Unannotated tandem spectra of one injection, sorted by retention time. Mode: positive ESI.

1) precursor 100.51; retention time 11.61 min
(100.0246,2)  (100.0760,100)  (100.1124,12)  (100.9573,7)  (100.9885,1)

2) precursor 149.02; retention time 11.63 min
(105.0337,24)  (107.9507,11)  (111.0443,1)  (113.9635,1)  (121.0285,17)  (121.1012,1)  (121.9664,3)  (125.9610,8)  (130.9664,20)  (131.0490,3)  (132.9641,2)  (141.9696,3)  (149.0232,100)

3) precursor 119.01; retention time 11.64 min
(117.9595,2)  (118.9429,3)  (118.9680,5)  (119.0492,2)  (119.0904,100)  (119.1263,13)

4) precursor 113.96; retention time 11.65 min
(100.0064,3)  (113.9639,100)

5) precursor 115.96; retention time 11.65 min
(110.9589,100)

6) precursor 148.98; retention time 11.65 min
(103.0546,1)  (105.0337,54)  (107.0858,2)  (107.9507,41)  (113.9638,2)  (115.9702,3)  (121.0285,32)  (121.1010,4)  (121.9663,6)  (125.9611,30)  (130.9663,62)  (131.0492,7)  (132.9643,2)  (141.9695,5)  (148.9769,100)

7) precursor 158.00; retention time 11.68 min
(102.0918,3)  (106.9922,82)  (111.9686,10)  (116.9671,3)  (125.0026,100)  (129.9790,2)  (139.9819,3)  (141.9689,2)  (158.0030,4)

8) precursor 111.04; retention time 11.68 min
(111.0443,45)  (111.0806,100)  (111.0919,32)

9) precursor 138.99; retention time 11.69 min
(113.9639,27)  (114.9710,4)  (115.9703,100)  (116.9721,28)  (121.0285,12)  (121.0395,5)  (121.1015,5)  (124.9775,2)  (131.9742,7)

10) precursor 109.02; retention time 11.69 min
(109.0650,49)  (109.0764,49)  (109.1015,100)

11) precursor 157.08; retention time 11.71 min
(105.9556,19)  (111.0813,7)  (112.9763,5)  (113.9640,8)  (115.9395,2)  (115.9645,100)  (119.9622,4)  (121.1011,3)  (122.9687,3)  (123.9660,16)  (126.9555,99)  (131.9738,2)  (133.9501,46)  (133.9759,18)  (139.1112,8)  (142.9781,11)  (144.9658,34)  (151.9603,24)  (157.0836,73)

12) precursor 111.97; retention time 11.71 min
(100.9569,11)  (111.9685,100)

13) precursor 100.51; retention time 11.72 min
(100.0760,100)  (100.1124,4)  (100.9570,2)

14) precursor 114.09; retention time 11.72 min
(100.0903,1)  (101.1155,1)  (108.9585,4)  (114.0915,100)

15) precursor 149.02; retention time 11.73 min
(105.0338,29)  (107.9507,21)  (113.9640,2)  (115.9703,7)  (121.0285,16)  (121.0394,2)  (121.1012,2)  (121.9664,1)  (125.9610,13)  (130.9664,39)  (131.0493,3)  (138.9856,3)  (149.0232,100)

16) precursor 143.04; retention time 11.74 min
(101.0712,3)  (101.9502,4)  (102.0133,13)  (113.9640,14)  (114.9667,24)  (116.9663,5)  (117.9663,7)  (118.9683,2)  (119.9613,3)  (120.0237,100)  (125.0959,5)  (128.9508,2)  (131.9740,3)  (132.9771,6)  (140.9823,3)

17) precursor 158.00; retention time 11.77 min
(106.9922,79)  (111.9686,12)  (125.0026,100)  (129.9788,3)  (158.0033,5)

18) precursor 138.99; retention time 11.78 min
(113.9638,10)  (114.9711,3)  (115.9702,100)  (116.9723,7)  (121.0285,4)

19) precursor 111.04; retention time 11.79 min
(111.0444,42)  (111.0558,8)  (111.0805,100)  (111.0921,21)

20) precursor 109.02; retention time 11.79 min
(108.3020,4)  (109.0652,51)  (109.0766,34)  (109.1014,100)

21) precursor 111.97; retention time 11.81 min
(106.9631,19)  (111.9684,100)

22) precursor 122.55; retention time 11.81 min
(100.0246,6)  (105.0340,2)  (113.9639,3)  (116.9663,100)  (117.9661,55)

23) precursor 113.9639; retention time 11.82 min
(108.9585,2)  (113.9638,100)

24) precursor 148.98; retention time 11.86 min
(105.0337,71)  (107.9506,45)  (115.9700,21)  (121.0285,36)  (121.1011,7)  (121.9667,2)  (125.9611,30)  (130.9663,82)  (131.0487,13)  (138.9856,9)  (148.9768,100)

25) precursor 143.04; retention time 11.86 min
(101.9502,4)  (102.0132,13)  (107.0860,2)  (113.9639,28)  (114.9662,51)  (116.9661,5)  (117.9661,16)  (118.9632,5)  (119.9618,4)  (120.0237,100)  (125.0961,5)  (131.9742,6)  (132.9765,15)  (140.9823,4)

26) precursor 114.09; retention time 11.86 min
(108.9590,12)  (114.0915,100)

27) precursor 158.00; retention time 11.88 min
(106.9922,79)  (111.9686,14)  (125.0026,100)  (129.9787,4)  (139.9635,2)  (158.0029,6)

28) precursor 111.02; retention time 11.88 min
(107.6938,100)

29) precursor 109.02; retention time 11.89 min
(104.8459,100)

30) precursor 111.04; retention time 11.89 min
(102.9571,100)

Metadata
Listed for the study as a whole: Homo sapiens, Felis catus
Instrument: qExactive
This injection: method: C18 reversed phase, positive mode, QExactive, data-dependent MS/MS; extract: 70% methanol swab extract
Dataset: Fermentation Festival Samples GNPS
